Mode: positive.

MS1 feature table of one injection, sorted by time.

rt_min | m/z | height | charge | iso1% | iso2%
17.17 | 548.530 | 4.4e1 | - | - | -
17.17 | 684.644 | 4.1e1 | - | - | -
17.17 | 561.520 | 4.1e1 | - | - | -
17.17 | 534.498 | 3.2e1 | - | - | -
17.17 | 706.516 | 3.0e1 | - | - | -
17.17 | 406.342 | 2.6e1 | - | - | -
17.17 | 504.455 | 1.7e1 | - | - | -
17.17 | 736.545 | 4.6e1 | - | - | -
17.17 | 401.287 | 4.3e1 | - | - | -
17.17 | 600.547 | 4.2e1 | - | - | -
17.17 | 419.318 | 3.7e1 | - | - | -
17.17 | 844.650 | 3.5e1 | 1 | 66 | -
17.17 | 391.294 | 3.3e1 | - | - | -
17.17 | 689.658 | 3.2e1 | - | - | -
17.17 | 748.750 | 1.9e1 | - | - | -
17.18 | 574.528 | 4.7e1 | - | - | -
17.18 | 718.719 | 3.7e1 | - | - | -
17.18 | 844.633 | 3.4e1 | - | - | -
17.18 | 533.481 | 3.2e1 | - | - | -
17.18 | 737.558 | 2.9e1 | - | - | -
17.18 | 730.712 | 2.8e1 | - | - | -
17.18 | 103.960 | 2.4e1 | - | - | -
17.18 | 526.445 | 2.4e1 | - | - | -
17.18 | 717.585 | 2.0e1 | - | - | -
17.19 | 676.682 | 5.2e1 | - | - | -
17.19 | 574.538 | 4.6e1 | - | - | -
17.19 | 571.485 | 3.1e1 | - | - | -
17.19 | 415.300 | 2.6e1 | - | - | -
17.19 | 775.595 | 2.5e1 | - | - | -
17.20 | 670.632 | 4.1e1 | - | - | -
17.20 | 567.575 | 4.0e1 | - | - | -
17.20 | 559.499 | 3.6e1 | - | - | -
17.20 | 507.464 | 2.4e1 | - | - | -
17.21 | 494.472 | 3.4e1 | - | - | -
17.21 | 555.574 | 2.9e1 | - | - | -
17.21 | 509.492 | 2.7e1 | - | - | -
17.21 | 528.418 | 1.7e1 | - | - | -
17.22 | 631.595 | 5.2e1 | - | - | -
17.22 | 651.654 | 4.3e1 | - | - | -
17.22 | 560.522 | 4.2e1 | - | - | -
17.22 | 399.316 | 3.7e1 | - | - | -
17.22 | 265.967 | 2.5e1 | - | - | -
17.22 | 681.715 | 2.2e1 | - | - | -
17.22 | 331.217 | 1.4e1 | - | - | -
17.23 | 645.614 | 4.9e1 | - | - | -
17.23 | 686.651 | 4.6e1 | - | - | -
17.23 | 551.530 | 4.4e1 | - | - | -
17.23 | 371.278 | 3.0e1 | - | - | -
17.23 | 707.673 | 2.9e1 | - | - | -
17.23 | 421.341 | 2.6e1 | - | - | -
17.23 | 575.531 | 4.2e1 | - | - | -
17.23 | 371.285 | 2.3e1 | - | - | -
17.23 | 261.132 | 1.5e1 | - | - | -
17.24 | 645.601 | 5.1e1 | - | - | -
17.24 | 487.367 | 4.7e1 | - | - | -
17.24 | 601.547 | 4.4e1 | - | - | -
17.24 | 665.652 | 4.4e1 | - | - | -
17.24 | 526.536 | 3.6e1 | - | - | -
17.24 | 653.669 | 3.3e1 | - | - | -
17.24 | 684.208 | 2.6e1 | - | - | -
17.24 | 265.962 | 2.4e1 | - | - | -
17.24 | 226.954 | 1.9e1 | - | - | -
17.24 | 685.210 | 1.9e1 | - | - | -
17.25 | 589.541 | 5.0e1 | - | - | -
17.25 | 401.292 | 4.3e1 | - | - | -
17.25 | 419.323 | 3.9e1 | - | - | -
17.25 | 217.108 | 3.3e1 | - | - | -
17.25 | 496.485 | 3.2e1 | - | - | -
17.25 | 685.643 | 3.1e1 | - | - | -
17.25 | 515.428 | 1.7e1 | - | - | -
17.25 | 407.334 | 1.5e1 | - | - | -
17.25 | 359.238 | 1.1e1 | - | - | -
17.26 | 661.642 | 4.8e1 | - | - | -
17.26 | 443.340 | 4.3e1 | 1 | 33 | -
17.26 | 429.324 | 3.3e1 | - | - | -
17.26 | 102.128 | 2.9e1 | - | - | -
17.26 | 508.486 | 2.8e1 | - | - | -
17.26 | 699.638 | 2.5e1 | - | - | -
17.26 | 719.722 | 2.3e1 | - | - | -
17.26 | 484.497 | 1.9e1 | - | - | -
17.26 | 717.545 | 1.6e1 | - | - | -
17.26 | 394.352 | 1.3e1 | - | - | -
17.26 | 396.342 | 1.2e1 | - | - | -
17.27 | 659.614 | 4.8e1 | - | - | -
17.27 | 617.581 | 4.7e1 | - | - | -
17.27 | 522.505 | 4.3e1 | - | - | -
17.27 | 643.598 | 4.2e1 | - | - | -
17.27 | 512.519 | 4.1e1 | - | - | -
17.27 | 533.489 | 3.2e1 | - | - | -
17.27 | 112.092 | 2.7e1 | - | - | -
17.27 | 102.093 | 2.2e1 | - | - | -
17.27 | 627.689 | 1.5e1 | - | - | -
17.28 | 694.679 | 5.2e1 | - | - | -
17.28 | 656.614 | 4.6e1 | - | - | -
17.28 | 586.527 | 3.9e1 | - | - | -
17.28 | 226.959 | 2.7e1 | - | - | -
17.28 | 575.423 | 2.5e1 | - | - | -
17.28 | 129.992 | 2.3e1 | - | - | -
17.28 | 393.315 | 2.1e1 | - | - | -
17.28 | 478.445 | 1.5e1 | - | - | -
17.28 | 534.503 | 5.0e1 | - | - | -
17.28 | 716.691 | 3.6e1 | - | - | -
17.28 | 687.637 | 3.6e1 | - | - | -
17.28 | 520.485 | 3.2e1 | - | - | -
17.28 | 558.498 | 2.6e1 | - | - | -
17.28 | 391.288 | 2.6e1 | - | - | -
17.28 | 112.088 | 2.2e1 | - | - | -
17.29 | 748.731 | 2.6e1 | - | - | -
17.29 | 666.594 | 2.4e1 | - | - | -
17.29 | 438.396 | 2.2e1 | - | - | -
17.30 | 532.490 | 3.0e1 | - | - | -
17.30 | 529.423 | 2.1e1 | - | - | -
17.30 | 149.939 | 9.1e0 | - | - | -
17.31 | 510.500 | 3.9e1 | - | - | -
17.31 | 584.601 | 3.6e1 | - | - | -
17.31 | 683.617 | 2.9e1 | - | - | -
17.31 | 701.665 | 2.6e1 | - | - | -
17.31 | 740.696 | 2.2e1 | - | - | -
17.31 | 541.560 | 1.9e1 | - | - | -
17.31 | 485.384 | 1.5e1 | - | - | -
17.32 | 615.558 | 4.5e1 | - | - | -
17.32 | 682.643 | 4.0e1 | - | - | -
17.32 | 583.603 | 3.4e1 | - | - | -
17.32 | 667.583 | 3.2e1 | - | - | -
17.32 | 693.690 | 3.1e1 | - | - | -
17.32 | 102.132 | 3.1e1 | - | - | -
17.32 | 518.464 | 2.8e1 | - | - | -
17.32 | 555.571 | 2.6e1 | - | - | -
17.32 | 527.434 | 2.0e1 | - | - | -
17.32 | 768.701 | 1.7e1 | - | - | -
17.33 | 581.573 | 4.9e1 | - | - | -
17.33 | 546.513 | 2.7e1 | - | - | -
17.33 | 491.440 | 2.1e1 | - | - | -
17.33 | 495.465 | 1.9e1 | - | - | -
17.33 | 527.542 | 1.9e1 | - | - | -
17.33 | 737.697 | 1.8e1 | - | - | -
17.33 | 486.509 | 1.6e1 | - | - | -
17.34 | 572.508 | 4.9e1 | - | - | -
17.34 | 643.591 | 4.3e1 | - | - | -
17.34 | 613.545 | 3.8e1 | - | - | -
17.34 | 551.534 | 3.7e1 | - | - | -
17.34 | 573.513 | 3.5e1 | - | - | -
17.34 | 401.289 | 3.4e1 | - | - | -
17.34 | 217.113 | 3.2e1 | - | - | -
17.34 | 443.334 | 2.9e1 | - | - | -
17.34 | 697.644 | 2.8e1 | - | - | -
17.34 | 743.648 | 1.5e1 | - | - | -
17.34 | 631.594 | 4.7e1 | - | - | -
17.34 | 563.525 | 4.1e1 | - | - | -
17.34 | 587.527 | 4.1e1 | - | - | -
17.34 | 691.520 | 3.6e1 | - | - | -
17.34 | 535.499 | 3.3e1 | - | - | -
17.34 | 533.487 | 2.9e1 | - | - | -
17.34 | 371.282 | 2.7e1 | - | - | -
17.34 | 626.669 | 2.1e1 | - | - | -
17.34 | 770.725 | 1.9e1 | - | - | -
17.35 | 663.665 | 4.2e1 | - | - | -
17.35 | 534.510 | 3.8e1 | - | - | -
17.35 | 670.622 | 3.6e1 | - | - | -
17.35 | 689.681 | 2.9e1 | - | - | -
17.35 | 452.406 | 2.1e1 | - | - | -
17.35 | 713.680 | 1.7e1 | - | - | -
17.36 | 537.517 | 4.2e1 | - | - | -
17.36 | 598.622 | 3.7e1 | - | - | -
17.36 | 712.664 | 3.6e1 | - | - | -
17.36 | 521.485 | 2.7e1 | - | - | -
17.36 | 529.457 | 1.8e1 | - | - | -
17.37 | 702.682 | 4.3e1 | - | - | -
17.37 | 487.373 | 3.3e1 | - | - | -
17.37 | 719.580 | 3.0e1 | - | - | -
17.37 | 438.385 | 1.8e1 | - | - | -
17.37 | 760.583 | 1.6e1 | - | - | -
17.38 | 663.657 | 4.8e1 | - | - | -
17.38 | 628.571 | 4.3e1 | - | - | -
17.38 | 657.605 | 4.1e1 | - | - | -
17.38 | 569.587 | 3.4e1 | - | - | -
17.38 | 406.337 | 3.3e1 | - | - | -
17.38 | 585.498 | 2.8e1 | - | - | -
17.38 | 105.957 | 1.2e1 | - | - | -
17.39 | 581.582 | 4.9e1 | - | - | -
17.39 | 567.569 | 4.7e1 | - | - | -
17.39 | 625.638 | 4.2e1 | - | - | -
17.39 | 547.497 | 3.6e1 | - | - | -
17.39 | 698.650 | 3.6e1 | - | - | -
17.39 | 520.489 | 3.5e1 | - | - | -
17.39 | 559.503 | 3.0e1 | - | - | -
17.39 | 685.636 | 2.8e1 | - | - | -
17.39 | 556.569 | 2.4e1 | - | - | -
17.39 | 414.277 | 1.3e1 | - | - | -
17.39 | 631.589 | 5.2e1 | - | - | -
17.39 | 647.633 | 5.2e1 | - | - | -
17.39 | 652.674 | 5.1e1 | - | - | -
17.39 | 548.522 | 5.1e1 | - | - | -
17.39 | 694.502 | 3.5e1 | - | - | -
17.39 | 399.315 | 3.2e1 | - | - | -
17.39 | 641.561 | 3.1e1 | - | - | -
17.39 | 509.475 | 3.0e1 | - | - | -
17.39 | 715.660 | 2.8e1 | - | - | -
17.40 | 637.635 | 4.8e1 | - | - | -
17.40 | 679.661 | 4.3e1 | - | - | -
